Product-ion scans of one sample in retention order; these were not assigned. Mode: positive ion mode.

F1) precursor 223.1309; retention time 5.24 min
top [70-100%]	201.0933; 221.1197; 221.1454; 223.1300
high [30-70%]	85.9635; 119.0890; 128.9461; 174.0823; 182.9773; 188.9593
mid [10-30%]	209.0278

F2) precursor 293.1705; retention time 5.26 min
top [70-100%]	165.0856; 211.0934; 214.0941; 233.1868; 277.2180
high [30-70%]	139.0378; 166.0957; 183.0959; 210.0652; 257.1324; 264.0465; 273.1635; 291.1583; 291.1955
mid [10-30%]	123.0406

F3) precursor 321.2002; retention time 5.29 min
top [70-100%]	319.1854
high [30-70%]	219.0350; 221.0782; 253.1106; 263.1640; 297.0939; 301.1973; 303.1872; 305.1793; 319.2173; 319.3169
mid [10-30%]	204.1331; 253.7284; 276.2047; 276.9560; 278.1830; 319.1534

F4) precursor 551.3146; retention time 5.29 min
top [70-100%]	551.3224
high [30-70%]	134.1022; 159.1064; 273.8940; 279.1797; 308.1978; 334.1893; 337.2051; 397.2344; 404.4150; 430.1854; 447.2605; 469.3260; 504.2313; 514.2833; 542.2731; 549.2365; 549.2991

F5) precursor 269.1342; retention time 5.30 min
top [70-100%]	269.1379
high [30-70%]	196.0198; 267.1559
mid [10-30%]	97.9962; 115.0533; 129.0296; 133.0762; 144.1126; 152.0685; 163.1486; 213.0670; 214.1201; 237.1392; 245.8487; 255.1698; 258.0776
low [0-10%]	250.1648

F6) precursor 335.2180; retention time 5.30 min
top [70-100%]	335.2161
mid [10-30%]	105.0646; 260.1056; 319.1711; 333.1996
low [0-10%]	147.1123; 164.0804; 189.0440; 221.0723; 227.0605; 250.1868; 268.0784; 290.8660; 291.2395; 315.1091; 316.2774; 319.2849; 333.2092

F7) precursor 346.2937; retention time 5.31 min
top [70-100%]	346.2967
high [30-70%]	227.2028
mid [10-30%]	106.0379; 114.0649; 214.0385; 228.2077; 231.0579; 247.1362; 258.1544; 264.7874; 269.0471; 298.9597; 302.1826; 304.1232; 309.2119; 326.1570; 327.1534; 329.1148

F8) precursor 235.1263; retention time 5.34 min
top [70-100%]	233.0793
high [30-70%]	228.1202; 235.1237
mid [10-30%]	109.1032; 125.0922; 135.0556; 157.1240; 189.1259; 199.0604; 213.0764; 233.1499; 233.1803

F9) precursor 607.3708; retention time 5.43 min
top [70-100%]	605.3281; 607.3654
high [30-70%]	211.0985; 226.0864; 239.1997; 245.1309; 309.1588; 319.1740; 354.6949; 415.2202; 423.1946; 437.2101; 495.1165; 527.2402; 544.3085; 571.3317; 596.3477; 605.3871

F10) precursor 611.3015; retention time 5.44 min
top [70-100%]	611.3016
low [0-10%]	135.0509; 137.0242; 189.1176; 217.1301; 265.1438; 308.1973; 319.2133; 401.2146; 403.2264; 429.2605; 437.2301; 439.2270; 521.7569; 541.2762; 559.3685; 575.1490; 593.4063

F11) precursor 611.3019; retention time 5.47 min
top [70-100%]	611.3078
high [30-70%]	609.3381
mid [10-30%]	87.9735; 97.1094; 125.0966; 137.0568; 209.1511; 212.1119; 227.1322; 249.1423; 367.1986; 384.3367; 388.9941; 438.1972; 468.3167; 513.6867; 542.7219; 595.3521

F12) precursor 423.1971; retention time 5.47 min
top [70-100%]	423.1971
mid [10-30%]	157.0840; 160.1194; 180.1475; 205.1265; 211.8251; 285.7657; 313.2318; 313.6758; 332.1470; 345.6632; 366.7916; 383.1631; 407.3013; 412.1842; 421.2607
low [0-10%]	334.1706; 348.2249

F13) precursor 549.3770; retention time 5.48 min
top [70-100%]	137.0568; 547.3431
high [30-70%]	125.0988; 126.0937; 128.0636; 147.1145; 158.9705; 191.1072; 215.9614; 280.1678; 291.1914; 364.2193; 424.2115; 451.0138; 529.3294; 530.3547; 535.3192; 538.4968

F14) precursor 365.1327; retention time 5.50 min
top [70-100%]	365.1352
mid [10-30%]	153.0196; 153.0861; 158.9756; 167.0690; 172.0397; 251.2013; 281.9264; 295.1584; 295.1960; 306.2543; 307.1501; 317.1826; 323.2766; 335.7006; 363.2028; 363.2160; 363.2282

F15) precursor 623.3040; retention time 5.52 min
top [70-100%]	623.2989
high [30-70%]	117.0687; 145.0266; 151.1052; 265.0818; 269.1382; 352.1694; 443.2280; 473.3569; 496.1912; 534.2745; 554.3384; 558.7427; 580.1432; 603.3367; 621.3210; 621.3577; 621.3931

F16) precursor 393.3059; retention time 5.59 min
top [70-100%]	393.3062
high [30-70%]	95.0474; 110.0679; 149.0887; 156.0705; 161.1387; 185.0614; 194.1515; 205.1523; 213.1046; 217.0774; 226.1106; 239.1169; 239.1785; 281.1750; 290.1600; 356.2939; 383.7519

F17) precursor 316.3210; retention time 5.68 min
top [70-100%]	316.3174
mid [10-30%]	92.0864; 149.0611; 150.0599; 203.0480; 203.1445; 207.0982; 226.2542; 232.9857; 243.2712; 254.2864; 262.2249; 263.2422; 271.2124; 279.2332; 299.2794; 303.7134; 314.2931

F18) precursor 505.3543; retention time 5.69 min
top [70-100%]	503.3398; 505.3513
high [30-70%]	147.9244; 181.0999; 211.1363; 228.1773; 231.1302; 243.2184; 275.1534; 284.1431; 347.1970; 435.6844; 472.2620; 477.2884; 485.2087; 502.3345; 503.3315; 503.7436

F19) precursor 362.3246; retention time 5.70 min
top [70-100%]	362.3248
high [30-70%]	344.3114
mid [10-30%]	116.0676; 135.0466; 154.1299; 155.1471; 181.0868; 211.1020; 229.2011; 252.8638; 253.1266; 267.1311; 273.1272; 291.1955; 313.1374; 332.1187; 345.3221; 346.3082

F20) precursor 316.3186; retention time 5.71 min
top [70-100%]	316.3185
mid [10-30%]	118.0682; 149.0573; 168.9758; 171.1353; 176.1129; 190.1596; 226.9527; 229.9369; 282.2870
low [0-10%]	106.0913; 149.0914; 191.0719; 221.0102; 277.1682; 279.2315; 300.2966; 314.3043

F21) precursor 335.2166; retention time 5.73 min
top [70-100%]	335.2205
mid [10-30%]	114.0883; 122.1140; 130.9927; 191.0250; 195.7887; 202.2607; 213.0497; 217.0776; 240.1092; 241.1497; 275.1670; 292.1505; 298.2512; 314.0995; 332.3218; 332.6883; 333.1945

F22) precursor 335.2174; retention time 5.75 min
top [70-100%]	335.2147
high [30-70%]	333.2067
mid [10-30%]	127.1599; 138.1706; 162.0698; 165.0173; 165.0480; 217.1420; 220.1054; 225.1778; 254.8137; 257.2468; 293.1786; 294.1848; 316.2086; 330.0142; 331.1904; 333.1635

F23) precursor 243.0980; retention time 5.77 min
top [70-100%]	243.0976
high [30-70%]	121.8456; 141.9748; 152.0462; 161.9785; 188.1554; 191.1816; 197.1889; 207.1755; 219.0349; 221.1844; 223.1751; 225.1150; 227.1232; 227.1982; 233.0982; 241.1586
mid [10-30%]	195.9861

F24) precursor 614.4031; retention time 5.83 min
top [70-100%]	282.2784; 300.2901
mid [10-30%]	115.1129; 161.0931; 189.0902; 198.2187; 209.9896; 213.1190; 247.2484; 251.0908; 252.2662; 282.7155; 283.2794; 337.1006; 338.1116; 451.2252; 454.7751; 599.3605

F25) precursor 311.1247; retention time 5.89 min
top [70-100%]	311.1256
high [30-70%]	142.9375
mid [10-30%]	97.1018; 101.9684; 105.0381; 110.0743; 139.9969; 145.1035; 151.1128; 167.1052; 173.1303; 203.1420; 245.1035; 275.2097; 292.1948; 293.2164; 295.1622; 296.2952

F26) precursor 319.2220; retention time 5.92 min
top [70-100%]	319.2238
mid [10-30%]	106.0374; 116.0523; 167.1470; 180.1769; 194.1569; 201.1267; 245.1341; 253.1291; 253.2589; 299.1690; 301.1799; 302.2200; 316.3180; 317.1681; 317.2149; 317.3222
low [0-10%]	151.0391

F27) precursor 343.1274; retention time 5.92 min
top [70-100%]	343.1322
high [30-70%]	277.1708; 341.2736
mid [10-30%]	105.0338; 106.0414; 121.0997; 163.0730; 163.8405; 219.2055; 224.7507; 295.1992; 300.1717; 305.2413; 325.1830; 328.2553
low [0-10%]	141.9035; 301.1518; 306.2819

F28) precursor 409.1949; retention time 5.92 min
top [70-100%]	409.1973
high [30-70%]	178.1628; 215.0731; 407.2392
mid [10-30%]	122.9686; 143.0605; 242.2167; 258.8771; 272.7319; 299.1312; 311.0305; 323.2191; 326.1923; 343.1219; 367.1804; 368.2529; 375.2679; 406.4741

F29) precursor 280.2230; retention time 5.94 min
top [70-100%]	280.2242
high [30-70%]	109.0990; 236.0671; 238.9658; 261.1815
mid [10-30%]	159.1110; 181.1560; 183.1330; 187.2173; 217.1944; 221.0984; 278.1790
low [0-10%]	175.1417; 215.1752

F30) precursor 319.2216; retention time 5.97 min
top [70-100%]	319.2203
high [30-70%]	117.0689; 190.0771; 201.1356; 205.0897; 235.1999; 253.2499; 280.2182; 291.1002; 299.1772; 317.1935; 317.2361
mid [10-30%]	109.0638; 208.9414; 232.2423; 260.7865; 273.1467; 278.1995

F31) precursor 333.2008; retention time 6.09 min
top [70-100%]	333.2017
mid [10-30%]	117.0645; 149.0620; 149.0911; 195.1262; 221.1519; 285.9073; 290.1262; 331.2143
low [0-10%]	291.1747

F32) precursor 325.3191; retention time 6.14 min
top [70-100%]	325.3188
mid [10-30%]	129.0496; 141.1007; 145.0479; 146.9960; 155.9856; 183.1139; 194.1649; 209.0846; 214.0291; 225.2011; 234.8483; 258.2271; 272.1303; 281.2931; 282.2935; 285.2770; 290.0848

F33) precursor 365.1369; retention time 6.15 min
top [70-100%]	365.1355
mid [10-30%]	344.6679; 363.2518
low [0-10%]	144.1432; 156.8668; 167.0686; 196.1279; 272.8795; 294.3342; 297.2850; 327.1847; 343.1914; 344.1988; 348.2541; 349.2651; 350.9670; 363.1748

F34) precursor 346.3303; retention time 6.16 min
top [70-100%]	346.3301
mid [10-30%]	280.2913; 310.3103; 326.1711
low [0-10%]	94.0758; 105.0359; 107.1310; 119.0497; 149.0547; 164.0806; 233.0253; 233.1499; 240.2293; 252.1644; 286.9414; 308.1626; 311.3187; 315.1407

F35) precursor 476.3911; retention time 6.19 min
top [70-100%]	283.2647
high [30-70%]	135.0419; 145.9414; 211.8573; 218.1405; 223.1487; 262.2027; 284.2676; 311.2663; 327.9207; 392.1573; 401.2830; 405.9093; 428.2103; 429.1870; 435.2987; 453.1432; 474.3584

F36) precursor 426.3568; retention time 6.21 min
top [70-100%]	426.3538
high [30-70%]	115.0829; 171.0333; 249.0793; 308.1586; 327.1347; 336.1963; 357.1420; 360.8122; 410.2950
mid [10-30%]	95.0841; 102.0908; 105.0704; 135.1156; 196.1308; 307.2613; 308.2774; 369.1241

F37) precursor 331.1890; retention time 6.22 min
top [70-100%]	331.1886
high [30-70%]	119.0821
mid [10-30%]	105.0337; 123.1165; 135.1133; 151.0757; 163.1177; 165.1219; 171.0176; 257.2144; 263.1311; 276.0783; 279.1890; 286.1829; 313.1817; 315.1861; 328.3345; 329.2007

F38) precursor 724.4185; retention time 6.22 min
top [70-100%]	724.4227
mid [10-30%]	227.1230; 261.1557; 348.1838; 389.1901; 396.1909; 512.2573; 531.2098; 549.2930; 563.3151; 619.4254; 669.3544; 704.2913; 713.9408; 721.3066; 721.3918; 721.9587; 722.4135

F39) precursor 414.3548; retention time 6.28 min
top [70-100%]	414.3602
high [30-70%]	201.8103; 253.1511; 304.1468; 375.0287; 412.2122
mid [10-30%]	147.1216; 211.1707; 239.2766; 247.2076; 295.2591; 296.2670; 316.2245; 355.1410; 356.1544; 357.1505; 412.3665; 412.7337

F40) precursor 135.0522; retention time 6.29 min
top [70-100%]	135.0520
high [30-70%]	106.0671
mid [10-30%]	116.0501; 121.0843

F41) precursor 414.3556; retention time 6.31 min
top [70-100%]	414.3561
high [30-70%]	295.2596
mid [10-30%]	127.1104; 143.9810; 145.1248; 145.9700; 167.0303; 203.0962; 245.0656; 252.0600; 329.1937; 357.1320; 369.1626; 371.2343; 373.1966; 375.1755; 396.1753; 412.3356

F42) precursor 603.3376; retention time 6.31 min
top [70-100%]	603.3378
mid [10-30%]	97.0624; 107.0856; 115.9794; 146.0783; 189.0601; 191.1320; 194.8342; 281.1682; 285.1705; 291.2050; 319.2310; 323.1512; 337.1059; 360.1852; 365.1353; 494.1980; 533.3317

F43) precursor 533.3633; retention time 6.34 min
top [70-100%]	533.3696
high [30-70%]	245.1378; 377.7482; 429.2572; 511.5113
mid [10-30%]	195.1348; 202.0711; 261.1146; 271.1243; 371.2390; 373.0820; 388.6652; 423.2331; 423.2946; 471.2383; 475.2910; 479.3612; 531.3521

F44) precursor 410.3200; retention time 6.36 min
top [70-100%]	106.0359; 179.1022; 196.1146; 265.0919; 289.1848; 293.2061; 299.1524; 358.4088; 393.1788; 395.2714
high [30-70%]	321.8579; 393.2893; 405.1558; 405.3722; 406.3024; 408.2988
mid [10-30%]	387.4105

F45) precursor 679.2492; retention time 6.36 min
top [70-100%]	337.0982; 365.1371
high [30-70%]	338.1051; 366.1376
mid [10-30%]	131.0838; 137.0989; 161.1313; 210.7665; 293.1447; 336.8215; 337.2069; 356.0089; 458.1906; 479.3436; 480.4162; 506.8179; 508.2707; 563.8929

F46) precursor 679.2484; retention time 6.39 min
top [70-100%]	337.1018; 338.1054; 365.1387
high [30-70%]	119.0498; 148.1256; 163.1130; 309.1629; 337.2160
mid [10-30%]	194.8067; 272.1706; 335.2052; 353.2053; 366.1345; 435.2488; 493.3275; 494.2430; 563.9826; 677.3946

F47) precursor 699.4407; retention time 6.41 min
top [70-100%]	249.1145; 362.9372; 391.2316; 656.0856; 697.4485
high [30-70%]	141.0847; 151.0736; 211.0932; 229.1166; 389.0968; 409.3492; 491.3403; 498.9001; 510.2560; 652.7862; 657.4271; 695.9492; 697.3044

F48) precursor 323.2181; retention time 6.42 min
top [70-100%]	117.0516; 155.0999; 185.1157; 212.1325; 305.2731; 321.1368
high [30-70%]	148.1134; 163.0621; 190.9314; 280.9683; 303.2178; 304.2238; 305.1792; 307.2550; 321.1956; 321.2403

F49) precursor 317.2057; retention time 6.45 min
top [70-100%]	317.2083
mid [10-30%]	149.0598; 205.8088; 217.1570; 220.2062; 225.9494; 245.7241; 247.0456; 276.0461; 277.1152; 299.1526; 315.1907
low [0-10%]	217.9143

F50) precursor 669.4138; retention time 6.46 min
top [70-100%]	669.4106
high [30-70%]	121.1022; 142.9409; 209.1632; 215.0853; 301.3288; 303.1177; 303.1662; 309.1002; 318.2475; 330.3330; 356.8395; 383.1757; 467.3118; 497.8119; 580.3171; 597.3269; 667.0876

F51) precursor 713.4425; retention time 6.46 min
top [70-100%]	366.1394
high [30-70%]	149.0962; 236.2697; 241.1530; 287.1476; 335.1581; 337.1908; 367.1411; 368.1478; 399.1739; 414.2203; 417.1624; 451.2559; 599.1232; 681.4604; 711.4351
mid [10-30%]	365.1330; 599.4399

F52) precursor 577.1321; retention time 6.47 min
top [70-100%]	577.1351
high [30-70%]	139.0543; 149.0247; 193.0469; 365.1382; 366.7165; 405.1443; 486.3155; 575.3226
mid [10-30%]	243.1198; 282.1344; 289.1242; 293.2142; 306.1506; 360.0767; 366.1524; 454.2673; 574.1652

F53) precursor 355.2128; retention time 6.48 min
top [70-100%]	107.0694
high [30-70%]	82.9765; 117.9212; 135.1092; 169.1934; 179.1850; 275.2552; 296.3024; 313.2918; 314.8129; 331.3056; 332.2895; 335.6650
mid [10-30%]	133.1039; 187.0246; 281.1256; 339.2994; 343.1120

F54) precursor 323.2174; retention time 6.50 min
top [70-100%]	323.2207
mid [10-30%]	204.0508; 304.2136; 321.2391
low [0-10%]	142.0817; 153.1602; 197.1585; 244.0608; 263.2320; 270.2304; 271.1997; 285.2854; 285.3090; 297.7909; 305.2142; 321.1050; 321.1942; 321.3047

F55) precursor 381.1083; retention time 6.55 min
top [70-100%]	381.1127
high [30-70%]	97.1037; 124.0039; 153.0518; 167.1437; 179.0488; 211.2001; 268.1337; 312.3065; 323.1874; 338.1999; 372.9164; 379.2387; 379.2874
mid [10-30%]	171.1013; 302.7051; 338.3280

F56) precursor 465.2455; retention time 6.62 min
top [70-100%]	385.2897
high [30-70%]	386.2958
mid [10-30%]	463.2798; 463.3096
low [0-10%]	119.0887; 159.0684; 177.9849; 217.1593; 232.1449; 277.2140; 301.2486; 342.9561; 343.8745; 366.1629; 381.7541; 385.7661; 401.1680; 419.1672

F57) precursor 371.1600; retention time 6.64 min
top [70-100%]	371.1610
high [30-70%]	346.2069
mid [10-30%]	137.1387; 138.1030; 161.1314; 165.0559; 211.0297; 249.2403; 254.2393; 259.2430; 293.2404; 295.3129; 328.1930; 352.1590; 353.2654; 355.2171; 369.1647; 369.2588

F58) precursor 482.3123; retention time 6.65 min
top [70-100%]	283.2619; 482.3160
mid [10-30%]	133.0993; 135.1022; 149.0938; 164.1316; 171.1041; 197.0329; 243.1569; 253.9126; 255.1637; 277.0590; 284.2660; 288.9177; 401.1837; 402.3899; 449.3300; 479.3005

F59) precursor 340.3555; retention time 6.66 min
top [70-100%]	163.0745
high [30-70%]	219.2238; 338.0979; 340.3549
mid [10-30%]	105.0323; 116.1086; 142.9348; 165.1301; 173.0100; 251.1892; 259.0349; 264.7941; 286.1435; 297.1457; 298.1724; 302.1379; 305.2491; 338.1967

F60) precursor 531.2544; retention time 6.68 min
top [70-100%]	531.2578
mid [10-30%]	343.2533; 513.3414; 529.3563
low [0-10%]	142.9371; 195.0550; 201.1808; 235.1304; 245.1360; 305.1898; 328.2235; 371.2363; 383.2729; 432.4672; 463.3045; 495.5449; 509.1640; 529.3084

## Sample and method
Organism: Homo sapiens
MS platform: maXis
Preparation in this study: Moist swabs (50% ethanol), extracted in ethanol-water (1:1); reverse-phase C18 LC, ESI positive, Bruker maXis Impact MS/MS.
Study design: Skin swabs from many body sites of two healthy volunteers were analysed by LC-MS/MS to map the molecular composition of the skin surface in 3D. Beauty products used by the subjects and blanks are also included.
Method: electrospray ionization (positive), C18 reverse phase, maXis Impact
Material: skin swab
Extract: ethanol-water (1:1)
Clinical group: healthy
Dataset: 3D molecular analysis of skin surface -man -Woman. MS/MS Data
